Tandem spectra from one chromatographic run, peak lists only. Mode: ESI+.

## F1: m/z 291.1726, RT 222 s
79.023:48 103.026:67 105.042:999 106.045:81 187.102:117 291.173:898

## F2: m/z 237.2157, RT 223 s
97.047:369 167.133:999 168.135:86 237.216:981

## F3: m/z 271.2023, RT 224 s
97.047:52 105.042:638 106.046:35 167.132:41 201.120:695 202.123:74 269.186:31 271.202:999

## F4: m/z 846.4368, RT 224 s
86.066:195 130.024:385 147.052:999 159.068:322 260.145:677 284.112:612 481.274:229 594.287:210 716.359:205 764.396:201

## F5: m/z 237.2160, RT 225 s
97.047:341 167.132:842 237.216:999

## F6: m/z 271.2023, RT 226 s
97.047:37 103.026:32 105.042:402 106.046:29 124.074:16 167.132:65 201.120:192 202.123:26 271.202:999

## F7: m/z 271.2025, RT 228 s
97.047:62 103.027:34 105.041:460 106.045:21 167.133:52 201.119:214 202.126:25 269.189:20 271.202:999

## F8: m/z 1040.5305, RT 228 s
120.056:187 141.078:617 169.076:466 173.071:999 266.135:252 379.227:188 419.221:251 450.264:390 664.398:243 763.480:297

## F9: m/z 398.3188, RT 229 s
102.027:49 130.097:53 158.095:117 182.170:239 200.182:606 201.185:73 228.179:100 242.195:129 340.273:47 398.319:999

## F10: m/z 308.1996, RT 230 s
105.043:141 106.046:56 144.057:393 145.058:77 167.133:308 237.107:68 238.118:572 239.121:79 306.192:297 308.200:999

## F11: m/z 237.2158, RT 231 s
97.047:246 121.002:167 165.116:49 167.133:611 181.147:42 235.201:58 237.216:999

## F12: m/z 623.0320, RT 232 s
331.943:100 393.963:178 413.969:124 455.981:161 475.989:188 477.985:341 540.005:818 541.008:108 558.015:269 623.031:999

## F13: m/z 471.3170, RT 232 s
142.098:49 144.056:999 145.060:115 212.146:49 270.191:68 310.228:57 328.237:53 340.238:470 341.241:120 471.317:263

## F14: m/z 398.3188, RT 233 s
105.043:90 131.024:134 144.057:90 184.185:221 200.181:200 228.179:485 324.277:74 382.323:999 383.323:121 398.319:480

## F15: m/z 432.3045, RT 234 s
105.041:618 106.045:55 192.082:203 216.157:268 234.168:524 235.172:78 262.164:108 276.182:128 374.258:46 432.304:999

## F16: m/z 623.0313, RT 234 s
331.944:82 393.963:163 413.967:94 415.966:129 455.982:187 475.988:198 477.983:340 540.003:857 558.014:265 623.031:999

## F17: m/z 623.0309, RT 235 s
393.963:190 413.972:137 415.967:114 455.982:150 475.990:192 477.984:367 540.003:961 541.007:101 558.016:292 623.031:999

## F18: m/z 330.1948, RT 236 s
105.042:454 106.045:71 144.057:68 174.072:63 270.174:45 288.185:71 312.184:999 313.189:219 330.193:243

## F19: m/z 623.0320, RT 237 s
393.962:169 413.970:96 415.968:90 455.983:144 475.988:192 477.985:326 540.004:806 541.008:89 558.013:264 623.032:999

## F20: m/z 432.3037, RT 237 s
105.042:781 106.046:76 234.168:285 258.168:75 262.167:384 374.258:92 396.282:90 414.295:84 416.308:116 432.305:999

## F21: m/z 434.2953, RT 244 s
105.042:169 110.044:695 144.057:333 156.053:999 157.058:78 262.165:180 290.200:196 295.225:85 366.255:92 416.281:243

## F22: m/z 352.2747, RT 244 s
76.045:381 105.042:712 144.054:445 205.109:368 263.195:354 267.074:361 281.208:999 282.215:347 350.162:472 350.283:388

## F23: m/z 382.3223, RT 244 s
128.117:79 154.100:75 172.111:95 184.185:785 185.188:137 210.167:41 228.179:954 229.182:138 382.323:999

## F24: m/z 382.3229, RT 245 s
114.101:71 128.117:59 154.099:75 172.111:56 184.186:802 185.188:108 228.179:967 229.182:143 312.240:57 382.323:999

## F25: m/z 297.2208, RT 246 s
91.024:40 95.057:32 105.042:250 107.057:31 157.057:65 193.150:113 227.139:123 229.150:61 243.170:44 297.220:999

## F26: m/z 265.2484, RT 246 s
136.075:42 139.098:86 193.151:427 194.153:49 195.167:125 209.183:71 263.234:999 265.249:257

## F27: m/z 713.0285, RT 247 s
86.066:652 115.023:257 120.054:900 133.036:301 190.062:430 225.107:745 243.117:999 334.128:333 337.140:331 356.207:759

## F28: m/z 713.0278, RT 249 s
115.013:102 133.036:111 213.021:999 225.109:168 425.115:398 458.365:98 475.379:117 622.031:190 623.033:151 711.346:111

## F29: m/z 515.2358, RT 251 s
129.044:123 131.025:328 144.057:128 236.133:999 237.134:146 455.207:206 494.342:433 495.346:173 496.358:395 513.344:133

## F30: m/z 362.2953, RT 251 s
274.202:299 275.206:54 292.214:999 293.217:152 362.296:814

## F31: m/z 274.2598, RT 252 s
70.032:17 88.046:89 102.063:40 105.042:11 106.058:88 212.220:21 230.232:32 256.248:173 257.251:23 274.260:999

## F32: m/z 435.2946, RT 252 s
144.057:999 145.060:121 292.214:531 293.218:116

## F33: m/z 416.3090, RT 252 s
105.042:869 144.056:76 218.172:839 219.174:160 254.195:88 262.166:765 263.168:128 414.272:88 414.305:65 416.308:999

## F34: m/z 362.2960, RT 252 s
105.041:67 132.055:30 217.150:38 274.202:119 290.205:34 292.214:607 293.219:64 360.230:60 360.276:36 362.295:999

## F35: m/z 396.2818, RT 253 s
105.042:999 106.045:84 396.281:805

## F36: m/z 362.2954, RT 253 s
246.206:22 274.202:157 275.206:35 292.214:506 293.218:88 362.296:999

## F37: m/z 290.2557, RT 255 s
88.045:161 118.060:98 144.056:50 242.231:999 243.234:106 272.241:41 290.256:372

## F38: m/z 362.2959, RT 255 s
246.204:36 274.203:198 275.207:57 288.217:100 290.199:32 292.214:724 293.216:119 306.229:92 360.282:30 362.295:999

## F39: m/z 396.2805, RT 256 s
105.010:115 105.042:643 122.036:117 144.056:198 290.199:87 308.209:74 316.251:687 332.246:129 394.284:999 396.278:441

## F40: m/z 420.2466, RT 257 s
105.041:107 123.064:111 144.057:112 220.114:173 248.144:162 249.150:69 356.247:999 357.248:220 405.222:143 420.249:628

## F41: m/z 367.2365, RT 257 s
105.042:55 128.046:42 144.057:999 145.058:61 214.161:259 215.163:48 226.142:373 365.219:131 365.306:69 367.238:240

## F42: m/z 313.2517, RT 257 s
105.042:175 110.057:26 134.072:20 139.100:42 209.184:50 243.170:151 244.174:26 299.039:25 300.051:54 313.252:999

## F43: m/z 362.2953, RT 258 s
105.042:28 246.205:55 274.203:317 275.207:64 292.214:575 293.216:130 362.296:999

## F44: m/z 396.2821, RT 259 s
105.020:46 105.042:999 106.046:142 122.071:62 144.057:46 257.089:52 269.176:43 329.245:67 394.276:171 396.283:490

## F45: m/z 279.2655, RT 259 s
79.022:58 105.042:62 139.099:216 140.099:62 153.116:141 209.182:505 210.107:91 210.185:94 223.197:61 279.266:999

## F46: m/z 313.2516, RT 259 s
93.039:29 105.041:271 144.019:45 145.078:31 149.072:35 153.117:30 209.099:95 243.170:41 257.185:172 313.252:999

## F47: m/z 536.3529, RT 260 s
104.079:108 144.058:77 184.053:312 433.286:186 449.283:999 450.283:253 451.286:72 459.266:147 534.306:63 536.352:214

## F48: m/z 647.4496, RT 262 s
333.193:195 335.208:999 336.212:211

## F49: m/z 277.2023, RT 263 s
91.024:332 93.040:234 105.041:209 107.059:219 119.059:253 133.079:222 139.100:306 153.115:999 209.183:541 223.200:810

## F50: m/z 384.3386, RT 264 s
105.041:172 128.117:149 144.055:85 184.187:999 185.189:159 297.183:42 306.299:46 312.102:65 366.330:80 382.297:44

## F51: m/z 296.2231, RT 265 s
95.057:60 107.058:32 168.060:109 226.142:759 227.144:104 238.144:39 296.224:999

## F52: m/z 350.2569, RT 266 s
105.042:68 121.075:51 139.099:130 144.057:974 145.059:117 192.094:54 209.182:999 210.189:110 281.207:77 350.256:468

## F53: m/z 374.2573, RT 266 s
209.109:80 218.109:41 264.144:75 275.164:58 288.218:233 292.192:99 293.170:63 302.172:111 306.230:178 374.257:999

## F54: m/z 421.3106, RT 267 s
123.066:51 136.048:54 220.113:183 246.129:47 248.144:148 358.262:999 359.267:240 376.252:118 407.242:109

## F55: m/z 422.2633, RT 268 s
220.113:247 221.117:41 246.131:48 248.146:205 358.262:999 359.265:241 407.239:71 422.263:605

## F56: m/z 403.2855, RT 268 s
98.955:30 105.010:88 122.036:41 144.058:38 179.059:64 257.187:32 291.155:101 318.267:299 319.271:250 403.284:999

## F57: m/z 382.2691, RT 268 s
86.031:41 105.009:268 122.036:51 318.267:999 319.270:205

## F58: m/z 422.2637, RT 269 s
105.042:76 136.048:54 178.100:62 220.113:246 248.147:166 358.262:999 359.266:209 407.239:104 422.263:602

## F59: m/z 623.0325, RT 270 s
393.964:164 413.970:122 415.967:110 455.981:156 475.988:178 477.985:249 540.004:819 541.006:95 558.015:302 623.032:999

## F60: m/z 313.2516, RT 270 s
105.042:320 106.045:23 109.076:19 139.099:58 144.055:15 151.088:15 209.182:58 243.169:151 277.203:16 313.252:999

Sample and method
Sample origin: Xerocomellus mendocinensis
MS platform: impact HD
Extract: methanol
Material: mushroom fruiting body tissue
Setting: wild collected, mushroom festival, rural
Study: Mount Pisgah Mushrooms 2019 Samples
Repository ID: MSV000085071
